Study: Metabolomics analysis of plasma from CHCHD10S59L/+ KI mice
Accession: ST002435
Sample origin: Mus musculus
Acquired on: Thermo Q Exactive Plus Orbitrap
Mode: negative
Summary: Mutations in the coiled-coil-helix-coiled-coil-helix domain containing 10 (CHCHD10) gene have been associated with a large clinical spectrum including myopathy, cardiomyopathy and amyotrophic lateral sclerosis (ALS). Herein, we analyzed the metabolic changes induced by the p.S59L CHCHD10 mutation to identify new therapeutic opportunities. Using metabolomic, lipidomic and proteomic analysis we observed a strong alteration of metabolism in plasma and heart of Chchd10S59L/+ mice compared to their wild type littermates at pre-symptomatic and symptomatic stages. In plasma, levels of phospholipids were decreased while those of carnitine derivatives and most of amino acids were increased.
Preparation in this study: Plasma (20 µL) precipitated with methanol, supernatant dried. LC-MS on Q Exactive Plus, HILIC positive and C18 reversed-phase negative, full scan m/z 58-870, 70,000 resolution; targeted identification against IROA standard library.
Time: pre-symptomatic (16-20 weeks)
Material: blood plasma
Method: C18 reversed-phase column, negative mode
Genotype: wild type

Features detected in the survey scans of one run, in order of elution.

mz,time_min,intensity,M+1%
100.925,14.73,4.8e5,-
754.489,14.73,3.3e5,39
736.139,14.73,6.9e5,54
115.932,14.73,2.8e5,-
489.363,14.73,2.7e5,-
115.952,14.73,1.5e5,-
114.933,14.74,7.4e5,-
832.537,14.74,1.7e5,-
722.462,14.74,1.3e5,-
100.932,14.76,2.5e5,-
866.578,14.76,1.7e5,-
738.144,14.76,1.3e5,-
115.887,14.78,1.4e5,-
323.107,14.78,1.5e5,-
327.255,14.79,3.7e5,16
832.608,14.79,2.9e5,-
313.239,14.80,3.0e5,21
834.553,14.81,2.3e5,44
114.933,14.84,6.9e5,-
467.287,14.85,2.0e5,36
115.887,14.85,1.4e5,-
433.334,14.88,1.9e5,35
113.023,14.91,1.8e5,-
850.546,14.92,1.4e5,-
100.925,14.93,4.2e5,-
100.932,14.94,7.1e5,-
145.923,14.96,3.3e5,-
355.322,14.96,2.0e5,25
115.887,14.96,1.4e5,-
667.063,14.98,1.6e5,-
114.989,14.98,2.4e5,-
653.303,14.99,3.5e5,43
833.612,14.99,1.5e5,45
115.952,15.00,1.4e5,-
100.925,15.02,5.2e5,-
830.594,15.02,3.3e5,-
666.061,15.02,2.5e5,-
114.933,15.04,6.4e5,-
447.135,15.08,4.7e5,-
114.989,15.08,2.3e5,-
431.195,15.08,1.8e5,-
281.143,15.08,1.5e5,-
419.240,15.09,6.3e5,16
413.223,15.09,4.5e5,21
481.210,15.09,3.5e5,-
685.173,15.09,2.6e5,26
623.202,15.09,2.2e5,24
759.177,15.09,1.6e5,-
821.149,15.09,1.6e5,-
327.164,15.09,1.3e5,-
115.887,15.09,1.3e5,-
549.198,15.09,3.3e5,21
487.227,15.09,3.3e5,29
555.215,15.09,2.9e5,28
470.199,15.09,1.9e5,35
383.190,15.10,7.6e5,25
351.252,15.10,5.1e5,19
617.185,15.10,3.7e5,26
449.295,15.10,1.5e5,-
412.193,15.10,2.5e5,-
691.190,15.10,2.0e5,-
753.160,15.10,2.0e5,31
428.188,15.10,1.6e5,41
224.185,15.10,1.4e5,-
448.138,15.12,1.3e5,-
115.952,15.13,1.4e5,-
114.933,15.14,5.8e5,-
375.294,15.14,4.5e5,24
429.214,15.15,2.3e5,35
101.923,15.15,1.4e5,-
836.560,15.16,2.2e5,-
835.556,15.17,8.5e5,-
100.932,15.19,7.2e5,-
115.886,15.19,1.4e5,-
351.185,15.20,1.3e5,-
113.988,15.20,7.0e5,-
326.188,15.21,6.5e5,-
128.949,15.22,5.4e5,-
114.933,15.23,6.3e5,-
130.983,15.23,1.6e5,-
97.930,15.23,2.4e5,-
327.181,15.23,1.7e5,-
114.989,15.25,1.9e5,-
393.173,15.26,3.8e5,-
860.568,15.26,2.3e5,-
115.887,15.28,1.4e5,-
498.290,15.28,1.9e5,-
100.925,15.29,5.6e5,9
237.117,15.30,3.3e5,-
114.933,15.31,5.3e5,-
479.302,15.33,2.4e5,-
114.933,15.35,6.2e5,-
97.930,15.36,2.6e5,-
803.565,15.36,1.3e5,-
461.160,15.39,1.7e5,-
114.933,15.40,5.9e5,-
355.286,15.40,1.5e5,-
115.887,15.40,1.4e5,-
858.553,15.40,3.0e5,63
114.989,15.40,1.9e5,-
100.925,15.44,5.3e5,-
101.060,15.44,1.2e5,-
101.923,15.45,1.5e5,-
89.023,15.46,6.6e5,7
115.887,15.47,1.3e5,-
114.989,15.48,2.2e5,-
383.354,15.48,1.9e5,24
61.987,15.48,1.7e5,-
112.997,15.49,1.5e5,-
114.989,15.55,2.0e5,-
504.865,15.55,1.4e5,-
115.886,15.55,1.3e5,-
104.953,15.56,1.8e5,-
820.564,15.56,1.7e5,-
802.562,15.56,2.5e5,-
861.550,15.56,2.3e5,-
564.345,15.57,4.5e5,39
100.932,15.57,2.9e5,-
84.989,15.58,3.8e5,-
119.034,15.59,2.0e5,-
115.952,15.59,1.3e5,-
417.341,15.60,3.2e5,-
112.972,15.61,1.3e5,-
862.586,15.61,5.5e5,55
844.572,15.61,1.5e5,-
117.924,15.62,5.2e5,-
104.953,15.64,1.6e5,-
362.238,15.65,3.5e5,-
89.023,15.66,6.9e5,-
101.023,15.67,2.6e5,-
114.933,15.68,5.5e5,-
117.924,15.68,5.2e5,-
115.952,15.68,1.3e5,-
114.989,15.70,2.2e5,-
161.947,15.71,1.2e5,-
115.887,15.72,1.3e5,-
472.232,15.72,2.9e5,34
860.568,15.73,6.4e5,42
443.230,15.73,3.9e5,-
100.932,15.74,2.1e5,-
115.952,15.76,1.3e5,-
498.290,15.78,2.7e5,-
115.887,15.79,1.3e5,-
621.438,15.80,1.3e5,-
525.360,15.80,1.2e5,-
75.007,15.81,1.7e5,-
114.989,15.81,2.1e5,-
603.374,15.81,1.3e5,-
115.932,15.82,2.6e5,-
115.952,15.85,1.3e5,-
114.989,15.87,2.0e5,-
405.193,15.88,3.1e5,-
114.989,15.88,1.8e5,-
842.557,15.89,1.5e5,54
115.887,15.89,1.3e5,-
465.305,15.91,4.2e5,-
338.210,15.91,4.3e5,15
114.989,15.92,2.3e5,-
100.932,15.94,6.1e5,-
146.922,15.94,1.3e5,-
128.949,15.94,5.2e5,-
89.023,15.94,6.7e5,-
114.989,15.95,1.7e5,-
101.923,15.96,1.8e5,-
846.588,15.96,3.1e5,56
114.989,15.96,1.9e5,-
146.922,15.97,1.2e5,-
115.952,15.97,1.3e5,-
114.989,15.99,1.5e5,-
187.097,16.00,1.5e5,-
115.932,16.00,3.1e5,-
112.996,16.00,1.5e5,-
115.886,16.01,1.3e5,-
89.023,16.02,5.6e5,-
117.924,16.02,5.3e5,-
92.928,16.04,1.5e5,-
115.952,16.06,1.4e5,-
114.989,16.08,2.0e5,-
104.953,16.09,1.6e5,-
818.557,16.09,2.5e5,-
100.932,16.11,5.5e5,-
146.922,16.11,1.4e5,-
114.989,16.11,2.1e5,-
100.925,16.12,5.5e5,-
115.887,16.13,1.4e5,-
819.560,16.14,1.5e5,-
745.552,16.15,1.3e5,62
130.983,16.17,2.2e5,-
112.972,16.17,1.6e5,-
130.928,16.17,1.2e5,-
114.989,16.18,1.8e5,-
117.924,16.19,5.3e5,-
115.952,16.19,1.4e5,-
466.308,16.20,1.5e5,-
173.925,16.20,5.4e5,-
391.226,16.23,2.3e5,-
115.887,16.23,1.3e5,-
114.989,16.24,1.9e5,-
100.925,16.25,5.8e5,-
844.572,16.25,3.3e5,46
